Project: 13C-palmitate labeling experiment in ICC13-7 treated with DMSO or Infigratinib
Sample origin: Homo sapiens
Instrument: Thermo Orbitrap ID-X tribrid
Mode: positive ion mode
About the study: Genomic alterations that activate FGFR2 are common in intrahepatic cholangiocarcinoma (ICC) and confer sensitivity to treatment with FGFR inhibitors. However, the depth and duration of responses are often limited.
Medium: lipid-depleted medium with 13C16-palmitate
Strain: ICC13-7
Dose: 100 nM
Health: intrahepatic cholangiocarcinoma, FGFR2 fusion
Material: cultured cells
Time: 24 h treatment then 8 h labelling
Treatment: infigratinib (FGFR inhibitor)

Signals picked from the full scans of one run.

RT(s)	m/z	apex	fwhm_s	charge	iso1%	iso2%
680	393.120	1.3e2	24	-	-	-
685	388.172	4.0e2	44	-	-	-
685	341.009	3.6e2	35	-	-	-
685	333.136	2.7e2	39	-	-	-
685	371.154	2.4e2	35	-	-	-
685	390.124	2.4e2	44	-	-	-
685	379.178	2.1e2	44	-	-	-
690	383.129	3.9e2	20	-	-	-
690	388.117	3.7e2	44	-	-	-
690	259.075	1.7e2	58	-	-	-
690	348.997	1.0e2	30	-	-	-
695	291.999	3.9e2	35	-	-	-
695	347.000	3.8e2	30	-	-	-
695	293.996	3.2e2	30	-	-	-
695	290.002	2.1e2	54	-	-	-
695	288.005	1.6e2	30	-	-	-
715	392.950	4.7e2	19	-	-	-
715	343.941	4.5e2	19	-	-	-
715	393.051	3.4e2	19	-	-	-
715	285.051	2.2e2	24	-	-	-
715	395.048	2.1e2	29	-	-	-
719	289.041	3.2e2	19	-	-	-
719	391.054	3.1e2	39	-	-	-
719	339.047	2.7e2	14	-	-	-
719	341.044	2.4e2	39	-	-	-
719	337.050	1.3e2	34	-	-	-
728	388.126	3.4e2	14	-	-	-
728	349.131	9.3e1	37	-	-	-
733	390.123	1.6e2	28	-	-	-
733	389.165	1.3e2	33	-	-	-
738	385.126	2.4e2	33	-	-	-
752	371.154	2.8e2	38	-	-	-
756	388.171	4.6e2	42	-	-	-
756	366.163	1.3e2	37	-	-	-
775	260.027	3.3e2	23	-	-	-
780	274.140	3.2e2	23	-	-	-
780	320.037	1.5e2	18	-	-	-
784	370.052	3.5e2	18	-	-	-
793	335.098	1.4e2	51	-	-	-
798	206.055	3.7e2	28	-	-	-
